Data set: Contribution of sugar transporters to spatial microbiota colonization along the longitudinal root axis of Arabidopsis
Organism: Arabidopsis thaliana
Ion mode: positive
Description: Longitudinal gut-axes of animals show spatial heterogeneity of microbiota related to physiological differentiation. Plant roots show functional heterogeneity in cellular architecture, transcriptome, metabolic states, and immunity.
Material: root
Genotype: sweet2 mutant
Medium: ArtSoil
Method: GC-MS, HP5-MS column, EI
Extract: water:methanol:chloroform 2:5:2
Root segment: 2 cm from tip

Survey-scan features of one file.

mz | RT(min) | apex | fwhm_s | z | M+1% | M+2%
177.1 | 5.35 | 1.2e4 | 1 | 1 | 17 | 8
123.0 | 5.35 | 1.1e4 | 1 | - | - | -
216.0 | 5.35 | 9.6e3 | 1 | 1 | 23 | 10
125.0 | 5.35 | 9.4e3 | 1 | - | - | -
156.0 | 5.35 | 8.8e3 | 1 | - | - | -
137.0 | 5.35 | 8.1e3 | 1 | 1 | 16 | -
105.0 | 5.35 | 6.9e3 | 3 | - | - | -
90.0 | 5.35 | 6.9e3 | 1 | - | - | -
87.0 | 5.35 | 6.8e3 | 2 | - | - | -
120.0 | 5.35 | 6.7e3 | 2 | - | - | -
96.0 | 5.35 | 6.2e3 | 2 | - | - | -
124.0 | 5.35 | 4.6e3 | 1 | - | - | -
231.0 | 5.35 | 4.1e3 | 1 | 1 | 24 | 14
181.1 | 5.35 | 3.5e3 | 1 | 1 | 15 | -
102.0 | 5.35 | 3.2e3 | 3 | - | - | -
111.0 | 5.35 | 3.1e3 | 2 | - | - | -
121.0 | 5.35 | 1.7e3 | 2 | - | - | -
117.0 | 5.35 | 8.2e3 | 3 | - | - | -
228.0 | 5.36 | 1.6e3 | 1 | - | - | -
133.0 | 5.37 | 1.3e4 | 3 | - | - | -
128.9 | 5.38 | 1.7e3 | 2 | - | - | -
251.0 | 5.39 | 2.6e3 | 2 | - | - | -
140.0 | 5.39 | 2.3e3 | 1 | - | - | -
249.9 | 5.39 | 2.1e3 | 1 | - | - | -
265.0 | 5.40 | 1.2e4 | 1 | 1 | 26 | 21
207.0 | 5.40 | 1.1e4 | 2 | 1 | 20 | 12
205.0 | 5.40 | 1.0e4 | 1 | 1 | 24 | -
175.0 | 5.40 | 6.4e3 | 2 | - | - | -
249.0 | 5.40 | 6.3e3 | 1 | - | - | -
159.1 | 5.40 | 5.5e3 | 2 | - | - | -
189.0 | 5.40 | 4.6e3 | 2 | - | - | -
177.0 | 5.40 | 3.2e3 | 1 | - | - | -
144.0 | 5.40 | 2.8e3 | 8 | - | - | -
125.0 | 5.40 | 1.7e3 | 2 | - | - | -
262.1 | 5.40 | 6.3e3 | 1 | - | - | -
174.0 | 5.40 | 1.8e3 | 1 | - | - | -
216.0 | 5.43 | 1.2e4 | 1 | 1 | 16 | 8
93.0 | 5.43 | 6.7e3 | 2 | - | - | -
99.1 | 5.43 | 4.3e3 | 3 | - | - | -
198.0 | 5.43 | 1.9e3 | 1 | - | - | -
89.0 | 5.45 | 8.3e3 | 1 | - | - | -
84.1 | 5.50 | 1.1e4 | 1 | - | - | -
99.1 | 5.50 | 9.8e3 | 1 | - | - | -
112.1 | 5.50 | 3.8e3 | 1 | - | - | -
142.1 | 5.50 | 9.7e3 | 1 | - | - | -
98.1 | 5.50 | 8.0e3 | 1 | - | - | -
89.0 | 5.51 | 6.7e3 | 4 | - | - | -
81.0 | 5.51 | 6.0e3 | 2 | - | - | -
155.0 | 5.51 | 5.0e3 | 1 | - | - | -
161.0 | 5.51 | 4.4e3 | 1 | 1 | 13 | -
235.0 | 5.51 | 3.2e3 | 1 | 1 | 24 | 22
117.0 | 5.53 | 9.7e3 | 2 | - | - | -
83.0 | 5.55 | 2.9e3 | 5 | - | - | -
128.0 | 5.55 | 7.4e3 | 2 | - | - | -
129.1 | 5.62 | 2.9e3 | 1 | - | - | -
265.0 | 5.62 | 2.8e3 | 1 | 1 | 26 | 21
157.1 | 5.62 | 2.4e3 | 2 | 1 | 21 | -
249.0 | 5.63 | 1.8e3 | 1 | 1 | 20 | -
113.1 | 5.65 | 5.6e3 | 2 | - | - | -
83.1 | 5.65 | 3.1e3 | 2 | - | - | -
104.0 | 5.65 | 9.1e3 | 2 | - | - | -
84.1 | 5.65 | 8.6e3 | 2 | - | - | -
89.0 | 5.65 | 8.0e3 | 2 | - | - | -
119.0 | 5.65 | 5.4e3 | 2 | - | - | -
98.1 | 5.65 | 4.9e3 | 2 | - | - | -
99.1 | 5.66 | 3.3e3 | 2 | - | - | -
112.1 | 5.66 | 3.0e3 | 2 | - | - | -
204.0 | 5.66 | 1.8e3 | 1 | - | - | -
84.1 | 5.71 | 6.2e3 | 2 | - | - | -
274.0 | 5.72 | 1.6e3 | 1 | - | - | -
167.0 | 5.72 | 3.3e3 | 1 | 1 | 18 | 15
155.0 | 5.72 | 2.5e3 | 2 | - | - | -
163.0 | 5.72 | 2.4e3 | 1 | - | - | -
136.9 | 5.72 | 1.7e3 | 1 | - | - | -
220.0 | 5.73 | 1.8e3 | 1 | - | - | -
113.1 | 5.74 | 1.5e4 | 1 | - | - | -
112.1 | 5.74 | 8.2e3 | 1 | - | - | -
156.1 | 5.74 | 2.2e3 | 2 | - | - | -
129.0 | 5.75 | 4.5e3 | 2 | - | - | -
99.1 | 5.79 | 5.6e3 | 1 | - | - | -
146.1 | 5.79 | 5.4e3 | 5 | - | - | -
98.1 | 5.79 | 5.0e3 | 2 | - | - | -
103.0 | 5.82 | 9.7e3 | 4 | - | - | -
250.9 | 5.82 | 3.9e3 | 1 | - | - | -
190.1 | 5.82 | 3.8e3 | 2 | - | - | -
116.0 | 5.82 | 2.0e3 | 6 | - | - | -
150.0 | 5.84 | 3.9e3 | 2 | - | - | -
151.0 | 5.84 | 2.2e3 | 1 | - | - | -
175.1 | 5.85 | 7.2e3 | 1 | 1 | 21 | -
160.0 | 5.85 | 2.4e3 | 1 | 1 | 20 | -
219.1 | 5.86 | 3.2e3 | 1 | 1 | 24 | -
178.9 | 5.88 | 1.5e3 | 1 | - | - | -
146.1 | 5.91 | 4.8e3 | 4 | - | - | -
129.1 | 5.91 | 1.6e3 | 2 | - | - | -
241.0 | 5.92 | 4.1e3 | 1 | 1 | 15 | 13
197.0 | 5.92 | 3.6e3 | 1 | - | - | -
120.0 | 5.92 | 3.4e3 | 2 | - | - | -
92.0 | 5.92 | 2.0e3 | 2 | - | - | -
122.0 | 5.93 | 1.1e4 | 1 | 1 | 14 | 9
137.0 | 5.93 | 2.8e3 | 2 | - | - | -
112.0 | 5.93 | 2.8e3 | 2 | - | - | -
83.0 | 5.93 | 2.7e3 | 3 | - | - | -
139.9 | 5.93 | 1.8e3 | 2 | - | - | -
138.0 | 5.93 | 1.7e3 | 2 | - | - | -
181.0 | 5.93 | 5.8e3 | 1 | - | - | -
97.0 | 5.93 | 5.0e3 | 2 | - | - | -
95.0 | 5.93 | 2.0e3 | 2 | - | - | -
139.0 | 5.93 | 1.9e3 | 1 | - | - | -
246.9 | 5.96 | 2.9e3 | 1 | 1 | 28 | -
193.0 | 5.96 | 2.8e3 | 2 | - | - | -
188.9 | 5.96 | 2.8e3 | 1 | - | - | -
264.9 | 5.96 | 1.7e3 | 1 | 1 | 28 | 20
191.0 | 5.96 | 8.4e3 | 2 | 1 | 21 | -
279.1 | 5.96 | 5.7e3 | 1 | 1 | 28 | -
262.9 | 5.96 | 1.9e3 | 2 | - | - | -
281.0 | 5.96 | 1.9e3 | 2 | 1 | 21 | -
176.9 | 5.96 | 1.9e3 | 1 | - | - | -
154.0 | 5.97 | 6.7e3 | 1 | 1 | 20 | 11
115.0 | 5.98 | 4.6e3 | 2 | - | - | -
171.1 | 5.98 | 4.2e3 | 1 | 1 | 14 | -
113.1 | 5.99 | 4.7e3 | 2 | - | - | -
174.0 | 6.07 | 7.3e3 | 1 | 1 | 17 | 8
228.0 | 6.08 | 5.9e3 | 1 | 1 | 20 | 6
97.0 | 6.10 | 4.7e3 | 2 | - | - | -
128.0 | 6.10 | 5.4e3 | 1 | - | - | -
95.0 | 6.10 | 1.7e3 | 3 | - | - | -
98.1 | 6.12 | 5.3e3 | 2 | - | - | -
151.0 | 6.12 | 7.9e3 | 1 | 1 | 14 | -
166.0 | 6.12 | 2.4e3 | 1 | 1 | 21 | -
68.1 | 6.13 | 1.7e3 | 1 | - | - | -
113.1 | 6.13 | 1.2e4 | 2 | 1 | 14 | -
99.1 | 6.13 | 6.1e3 | 2 | - | - | -
83.1 | 6.13 | 3.4e3 | 2 | - | - | -
170.1 | 6.13 | 2.3e3 | 1 | - | - | -
174.1 | 6.14 | 8.7e3 | 1 | 1 | 21 | 13
112.1 | 6.15 | 6.3e3 | 3 | - | - | -
210.9 | 6.15 | 1.6e3 | 1 | - | - | -
191.0 | 6.16 | 1.4e4 | 1 | - | - | -
193.0 | 6.16 | 5.4e3 | 1 | 1 | 19 | 15
247.0 | 6.16 | 4.7e3 | 1 | 1 | 25 | -
189.0 | 6.16 | 4.5e3 | 2 | - | - | -
192.0 | 6.16 | 3.8e3 | 1 | - | - | -
263.0 | 6.16 | 3.6e3 | 1 | - | - | -
177.0 | 6.16 | 3.2e3 | 1 | - | - | -
140.0 | 6.16 | 3.1e3 | 1 | - | - | -
279.1 | 6.16 | 9.8e3 | 1 | 1 | 30 | 21
145.0 | 6.16 | 2.9e3 | 1 | - | - | -
265.0 | 6.16 | 2.8e3 | 1 | - | - | -
205.0 | 6.16 | 2.2e3 | 1 | - | - | -
256.0 | 6.16 | 1.9e3 | 2 | 1 | 26 | -
248.9 | 6.16 | 1.5e3 | 1 | 1 | 28 | -
187.1 | 6.16 | 4.7e3 | 2 | 1 | 17 | -
84.1 | 6.19 | 5.2e3 | 2 | - | - | -
113.1 | 6.20 | 5.3e3 | 2 | - | - | -
99.0 | 6.20 | 3.0e3 | 2 | - | - | -
66.9 | 6.20 | 4.1e3 | 1 | - | - | -
99.1 | 6.20 | 2.8e3 | 2 | - | - | -
88.9 | 6.20 | 2.8e3 | 2 | - | - | -
88.0 | 6.20 | 1.3e4 | 2 | - | - | -
101.0 | 6.20 | 5.1e3 | 2 | - | - | -
102.0 | 6.20 | 4.6e3 | 2 | - | - | -
129.0 | 6.20 | 3.9e3 | 2 | - | - | -
115.0 | 6.20 | 3.4e3 | 2 | - | - | -
203.0 | 6.20 | 2.4e3 | 1 | - | - | -
175.0 | 6.20 | 2.2e3 | 1 | - | - | -
174.1 | 6.26 | 7.9e3 | 1 | - | - | -
221.0 | 6.28 | 3.7e3 | 1 | - | - | -
251.0 | 6.28 | 2.8e3 | 1 | - | - | -
197.0 | 6.28 | 2.6e3 | 1 | - | - | -
83.0 | 6.29 | 1.7e3 | 3 | - | - | -
145.0 | 6.30 | 3.3e3 | 1 | - | - | -
132.0 | 6.30 | 8.8e3 | 2 | - | - | -
129.0 | 6.30 | 4.9e3 | 2 | - | - | -
116.0 | 6.30 | 2.0e3 | 2 | - | - | -
105.0 | 6.33 | 5.7e3 | 2 | - | - | -
120.0 | 6.33 | 2.0e3 | 2 | - | - | -
205.0 | 6.35 | 8.9e3 | 1 | 1 | 20 | -
177.0 | 6.36 | 9.0e3 | 1 | - | - | -
161.0 | 6.36 | 3.7e3 | 1 | - | - | -
178.0 | 6.36 | 2.1e3 | 1 | - | - | -
207.0 | 6.37 | 7.6e3 | 2 | 1 | 23 | 22
281.1 | 6.38 | 2.8e3 | 2 | 1 | 32 | 22
192.9 | 6.38 | 2.1e3 | 1 | - | - | -
237.0 | 6.38 | 2.0e3 | 1 | - | - | -
111.0 | 6.38 | 1.8e3 | 3 | - | - | -
173.1 | 6.43 | 3.5e3 | 2 | 1 | 19 | -
83.1 | 6.44 | 4.3e3 | 2 | - | - | -
98.1 | 6.44 | 3.9e3 | 2 | - | - | -
129.0 | 6.44 | 3.6e3 | 2 | - | - | -
201.1 | 6.45 | 1.1e4 | 2 | 1 | 16 | 6
160.1 | 6.45 | 7.2e3 | 1 | 1 | 12 | 8
145.0 | 6.45 | 6.9e3 | 2 | - | - | -
117.0 | 6.45 | 6.1e3 | 2 | - | - | -
144.0 | 6.45 | 3.5e3 | 2 | - | - | -
99.0 | 6.45 | 1.5e3 | 2 | - | - | -
154.0 | 6.49 | 6.4e3 | 1 | 1 | 18 | -
288.0 | 6.50 | 1.6e3 | 1 | - | - | -
170.0 | 6.51 | 8.9e3 | 1 | 1 | 11 | 6
217.0 | 6.51 | 3.8e3 | 2 | - | - | -
120.0 | 6.51 | 2.8e3 | 2 | - | - | -
